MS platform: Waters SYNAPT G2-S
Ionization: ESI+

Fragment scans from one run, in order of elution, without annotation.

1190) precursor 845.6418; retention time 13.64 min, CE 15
1) 800.382:100
2) 844.069:88
3) 807.084:71
4) 812.174:64
5) 843.059:57
6) 129.106:54
7) 129.101:53
8) 817.399:53
9) 752.764:53
10) 803.561:51
11) 823.822:51
12) 201.127:51
13) 722.576:48
14) 749.883:48
15) 800.868:47
16) 669.410:46
17) 838.268:46
18) 828.221:44
19) 769.982:44
20) 745.072:44
21) 147.077:43
22) 799.381:43

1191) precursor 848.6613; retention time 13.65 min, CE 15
1) 814.105:100
2) 780.478:93
3) 846.888:93
4) 136.077:90
5) 848.660:79
6) 129.101:67
7) 110.072:66
8) 834.828:64
9) 840.668:61
10) 532.749:59
11) 834.688:58
12) 696.750:57
13) 745.405:57
14) 844.740:54
15) 836.792:52
16) 738.359:52
17) 806.072:51
18) 846.932:47
19) 816.473:46
20) 172.107:46
21) 830.747:46
22) 744.168:44

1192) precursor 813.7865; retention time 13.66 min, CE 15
1) 110.072:100
2) 707.905:90
3) 721.204:74
4) 120.080:69
5) 130.050:62
6) 129.103:61
7) 760.664:56
8) 793.605:54
9) 748.095:53
10) 751.358:53
11) 762.373:51
12) 119.050:50
13) 726.361:50
14) 728.785:49
15) 780.955:48
16) 744.597:48
17) 794.383:48
18) 648.772:47
19) 742.547:44
20) 802.452:44
21) 195.083:44
22) 171.080:43

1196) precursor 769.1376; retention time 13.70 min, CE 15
1) 225.267:100
2) 742.099:100
3) 129.102:98
4) 755.472:87
5) 674.804:63
6) 750.456:59
7) 251.893:58
8) 136.076:57
9) 754.626:52
10) 120.084:50
11) 712.034:49
12) 613.720:45
13) 750.589:45
14) 712.349:44
15) 693.178:43
16) 141.101:43
17) 726.187:43
18) 761.620:43
19) 727.953:42
20) 739.030:42
21) 624.279:40
22) 765.789:39

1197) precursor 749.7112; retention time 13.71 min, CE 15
1) 110.070:100
2) 129.102:99
3) 647.514:75
4) 688.961:68
5) 707.673:67
6) 136.076:63
7) 740.080:59
8) 688.831:58
9) 725.203:53
10) 114.057:51
11) 136.062:49
12) 747.356:49
13) 746.142:48
14) 145.059:46
15) 657.034:45
16) 677.245:45
17) 677.339:45
18) 240.130:44
19) 231.122:44
20) 599.315:43
21) 297.143:43
22) 101.070:42

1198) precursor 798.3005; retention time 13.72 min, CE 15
1) 110.072:100
2) 111.871:93
3) 129.103:82
4) 783.665:66
5) 666.929:58
6) 762.365:50
7) 744.181:49
8) 678.538:48
9) 793.462:47
10) 653.131:47
11) 713.600:47
12) 129.099:43
13) 130.050:42
14) 760.610:41
15) 789.227:40
16) 696.684:39
17) 749.144:39
18) 793.857:37
19) 667.346:37
20) 796.687:36
21) 793.187:36
22) 749.520:36

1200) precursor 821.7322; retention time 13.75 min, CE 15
1) 804.526:100
2) 746.550:81
3) 198.080:71
4) 129.103:71
5) 791.476:65
6) 780.461:65
7) 809.803:63
8) 813.311:54
9) 209.103:49
10) 110.072:45
11) 816.502:42
12) 194.114:41
13) 812.607:39
14) 238.064:39
15) 178.008:38
16) 245.831:38
17) 264.944:38
18) 756.975:37
19) 819.610:37
20) 484.132:36
21) 218.047:35
22) 814.090:35

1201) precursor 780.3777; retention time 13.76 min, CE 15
1) 129.103:100
2) 776.689:100
3) 136.064:75
4) 772.636:75
5) 775.213:75
6) 749.281:74
7) 749.371:70
8) 740.656:69
9) 726.091:66
10) 777.015:61
11) 762.963:59
12) 711.756:55
13) 131.010:54
14) 735.372:53
15) 110.074:53
16) 727.046:51
17) 712.353:50
18) 769.623:49
19) 120.081:48
20) 774.987:46
21) 747.959:43
22) 719.774:40

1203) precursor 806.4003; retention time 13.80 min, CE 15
1) 110.071:100
2) 774.109:64
3) 755.467:57
4) 789.181:56
5) 614.298:50
6) 694.774:46
7) 120.081:45
8) 129.105:42
9) 111.071:41
10) 672.325:40
11) 804.880:39
12) 751.404:39
13) 128.089:36
14) 777.886:36
15) 497.442:36
16) 757.383:36
17) 803.468:35
18) 136.079:35
19) 731.102:35
20) 226.121:34
21) 723.363:34
22) 767.036:34

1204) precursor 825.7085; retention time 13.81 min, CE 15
1) 110.072:100
2) 129.104:91
3) 796.403:86
4) 776.827:79
5) 770.478:77
6) 751.045:71
7) 716.210:66
8) 780.219:64
9) 169.133:63
10) 130.051:62
11) 811.492:59
12) 759.718:58
13) 197.130:54
14) 754.732:51
15) 731.659:50
16) 757.335:50
17) 187.144:48
18) 821.273:47
19) 722.611:46
20) 739.370:45
21) 745.805:45
22) 759.656:45

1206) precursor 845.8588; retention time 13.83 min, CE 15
1) 842.591:100
2) 129.101:86
3) 841.487:82
4) 798.685:80
5) 844.228:78
6) 102.092:69
7) 830.259:66
8) 807.589:65
9) 766.875:64
10) 803.181:58
11) 840.196:56
12) 840.647:56
13) 765.420:54
14) 793.612:52
15) 809.626:47
16) 825.649:47
17) 690.878:42
18) 839.541:41
19) 792.525:39
20) 819.133:39
21) 821.478:39
22) 771.790:38

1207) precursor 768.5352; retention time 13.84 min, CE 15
1) 129.101:100
2) 110.072:81
3) 226.118:49
4) 763.507:45
5) 766.601:45
6) 736.175:40
7) 130.051:39
8) 763.536:39
9) 715.380:37
10) 702.363:33
11) 713.832:32
12) 735.618:32
13) 736.223:28
14) 363.249:28
15) 136.077:27
16) 760.953:27
17) 101.072:25
18) 469.368:25
19) 755.952:25
20) 711.782:25
21) 765.663:23
22) 328.305:23

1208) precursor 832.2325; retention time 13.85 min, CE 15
1) 355.069:100
2) 281.051:91
3) 221.084:51
4) 341.017:34
5) 356.070:34
6) 267.000:32
7) 147.066:21
8) 282.050:20
9) 207.033:19
10) 357.068:18
11) 829.115:16
12) 129.103:15
13) 824.437:15
14) 283.051:12
15) 415.038:12
16) 752.369:11
17) 429.090:9
18) 796.772:9
19) 817.442:9
20) 817.755:9
21) 797.841:9
22) 828.387:9

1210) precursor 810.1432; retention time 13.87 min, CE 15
1) 110.071:100
2) 129.101:68
3) 760.190:58
4) 799.896:58
5) 130.051:58
6) 785.158:50
7) 695.320:48
8) 718.323:46
9) 490.894:40
10) 805.830:37
11) 316.706:37
12) 769.281:35
13) 720.785:33
14) 120.080:32
15) 758.368:32
16) 776.472:31
17) 788.171:30
18) 739.370:29
19) 757.858:29
20) 147.077:29
21) 771.729:29
22) 719.546:29

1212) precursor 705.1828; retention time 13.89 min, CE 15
1) 705.182:100
2) 683.294:6
3) 129.102:5
4) 674.598:5
5) 221.037:3
6) 106.068:3
7) 270.261:3
8) 113.130:3
9) 395.337:3
10) 178.795:3
11) 654.307:3
12) 682.374:3
13) 703.538:3
14) 229.006:2
15) 480.125:2
16) 111.929:2
17) 297.339:2
18) 203.170:2
19) 703.519:2
20) 124.156:2
21) 424.343:2
22) 609.699:2

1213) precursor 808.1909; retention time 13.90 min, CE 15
1) 129.103:100
2) 781.468:62
3) 773.898:60
4) 130.051:56
5) 110.072:53
6) 767.381:53
7) 583.802:49
8) 782.641:47
9) 780.075:45
10) 120.083:44
11) 746.147:43
12) 509.560:41
13) 690.088:41
14) 769.815:39
15) 226.118:38
16) 778.514:38
17) 797.779:38
18) 613.308:38
19) 783.289:36
20) 748.849:36
21) 347.660:36
22) 387.279:36

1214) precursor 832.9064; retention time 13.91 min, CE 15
1) 355.069:100
2) 221.082:46
3) 281.055:43
4) 267.000:40
5) 281.047:29
6) 326.966:23
7) 129.103:22
8) 341.021:22
9) 221.089:21
10) 147.065:19
11) 832.919:15
12) 356.068:15
13) 282.051:15
14) 400.984:14
15) 790.886:14
16) 429.084:14
17) 283.048:14
18) 268.997:13
19) 110.070:12
20) 501.037:12
21) 650.277:11
22) 222.087:11

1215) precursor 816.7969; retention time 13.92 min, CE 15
1) 110.072:100
2) 812.545:70
3) 811.179:66
4) 814.929:65
5) 806.631:63
6) 136.076:56
7) 808.223:52
8) 721.146:48
9) 686.347:48
10) 791.839:47
11) 729.734:46
12) 748.081:42
13) 721.466:41
14) 808.294:40
15) 729.357:39
16) 808.886:39
17) 809.408:38
18) 788.247:37
19) 733.870:36
20) 793.335:35
21) 714.371:34
22) 796.847:34

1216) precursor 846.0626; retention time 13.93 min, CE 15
1) 846.058:100
2) 840.739:96
3) 803.186:90
4) 817.430:90
5) 842.757:79
6) 838.060:73
7) 748.999:70
8) 656.539:64
9) 129.102:59
10) 746.012:58
11) 838.276:55
12) 844.440:53
13) 822.931:51
14) 783.687:49
15) 809.849:48
16) 780.293:48
17) 768.825:48
18) 136.074:48
19) 827.639:47
20) 129.068:46
21) 120.080:46
22) 808.424:46

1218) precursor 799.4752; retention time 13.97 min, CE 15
1) 110.072:100
2) 129.102:94
3) 130.051:85
4) 794.486:56
5) 749.388:55
6) 769.927:43
7) 769.351:40
8) 796.053:39
9) 799.474:39
10) 782.582:38
11) 728.827:33
12) 797.916:33
13) 771.598:33
14) 243.830:32
15) 170.926:31
16) 783.630:30
17) 646.629:30
18) 751.381:30
19) 111.051:29
20) 762.902:28
21) 794.215:28
22) 764.629:27

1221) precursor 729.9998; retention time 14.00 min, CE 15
1) 129.104:100
2) 136.076:62
3) 110.073:55
4) 169.135:54
5) 235.119:45
6) 718.809:41
7) 713.320:39
8) 715.355:39
9) 259.824:38
10) 716.111:37
11) 195.088:34
12) 722.929:33
13) 698.528:33
14) 630.510:31
15) 704.038:31
16) 639.639:30
17) 116.068:30
18) 199.068:30
19) 180.079:30
20) 599.313:30
21) 130.051:28
22) 269.124:28

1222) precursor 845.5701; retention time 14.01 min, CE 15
1) 803.047:100
2) 835.336:97
3) 812.976:95
4) 827.144:94
5) 840.372:86
6) 834.931:73
7) 820.595:66
8) 266.111:59
9) 130.050:58
10) 826.659:57
11) 839.909:57
12) 841.604:53
13) 552.260:51
14) 791.896:51
15) 839.415:50
16) 808.774:47
17) 830.416:47
18) 802.940:47
19) 235.120:46
20) 738.841:44
21) 840.942:44
22) 808.163:44

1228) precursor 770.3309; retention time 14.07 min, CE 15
1) 129.103:100
2) 767.878:97
3) 678.452:93
4) 763.593:86
5) 110.072:84
6) 293.866:79
7) 713.931:78
8) 720.074:78
9) 120.082:76
10) 654.112:65
11) 130.049:63
12) 714.155:59
13) 727.115:59
14) 130.104:59
15) 729.365:57
16) 757.515:54
17) 766.831:52
18) 703.960:50
19) 650.987:49
20) 716.186:49
21) 672.103:47
22) 722.482:47

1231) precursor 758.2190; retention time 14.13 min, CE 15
1) 281.050:100
2) 341.017:41
3) 221.084:40
4) 282.050:27
5) 147.065:26
6) 342.014:23
7) 207.032:23
8) 355.067:19
9) 283.047:18
10) 429.091:13
11) 758.227:11
12) 503.112:11
13) 326.966:10
14) 343.014:10
15) 149.044:9
16) 415.044:8
17) 356.072:7
18) 222.087:7
19) 694.577:7
20) 324.983:7
21) 416.036:6
22) 504.110:6

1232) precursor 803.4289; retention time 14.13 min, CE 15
1) 110.072:100
2) 599.331:82
3) 798.768:69
4) 697.381:65
5) 724.048:63
6) 708.540:61
7) 771.767:58
8) 781.975:57
9) 780.540:56
10) 129.102:56
11) 129.066:54
12) 136.077:52
13) 164.117:52
14) 742.362:52
15) 776.728:52
16) 716.788:51
17) 733.370:51
18) 737.868:50
19) 742.705:49
20) 742.891:46
21) 795.116:45
22) 695.870:45

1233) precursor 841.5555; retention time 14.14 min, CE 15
1) 129.102:100
2) 110.071:74
3) 749.488:69
4) 758.407:68
5) 656.032:60
6) 838.559:56
7) 828.674:52
8) 685.365:52
9) 676.179:49
10) 525.238:48
11) 798.010:47
12) 818.799:45
13) 136.074:43
14) 706.442:42
15) 816.412:42
16) 809.621:41
17) 776.118:41
18) 744.823:40
19) 820.234:40
20) 720.880:39
21) 833.242:37
22) 818.643:36

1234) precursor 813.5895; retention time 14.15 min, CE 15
1) 775.076:100
2) 784.859:100
3) 136.076:100
4) 671.358:97
5) 772.816:93
6) 715.965:88
7) 755.884:87
8) 720.595:86
9) 756.227:85
10) 809.402:82
11) 129.105:81
12) 714.378:79
13) 654.929:78
14) 811.982:78
15) 793.206:76
16) 805.517:74
17) 799.121:73
18) 110.072:70
19) 746.882:67
20) 709.844:66
21) 791.650:65
22) 217.123:65

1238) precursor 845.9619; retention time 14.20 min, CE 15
1) 844.360:100
2) 800.955:99
3) 803.450:82
4) 110.071:76
5) 829.704:72
6) 842.057:69
7) 104.054:69
8) 730.628:69
9) 129.101:62
10) 844.437:59
11) 767.575:59
12) 814.575:59
13) 803.547:56
14) 838.838:55
15) 844.416:54
16) 833.530:54
17) 786.832:53
18) 803.314:52
19) 814.889:52
20) 187.146:50
21) 669.411:49
22) 834.136:49

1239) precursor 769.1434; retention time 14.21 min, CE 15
1) 129.102:100
2) 766.956:90
3) 694.126:74
4) 713.942:62
5) 741.015:51
6) 654.120:49
7) 678.093:48
8) 257.157:47
9) 729.366:47
10) 186.124:46
11) 765.913:44
12) 654.860:43
13) 726.865:43
14) 753.389:41
15) 110.070:39
16) 673.828:38
17) 745.031:38
18) 728.044:37
19) 755.816:35
20) 662.055:35
21) 714.071:35
22) 104.054:34

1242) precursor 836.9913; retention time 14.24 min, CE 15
1) 110.072:100
2) 166.125:94
3) 798.328:87
4) 107.004:85
5) 833.566:69
6) 823.824:68
7) 820.437:59
8) 834.197:57
9) 712.466:57
10) 718.199:57
11) 285.177:53
12) 806.271:51
13) 599.853:50
14) 731.854:49
15) 803.771:49
16) 806.153:48
17) 259.737:48
18) 825.624:47
19) 726.599:46
20) 146.159:44
21) 810.584:44
22) 734.865:43
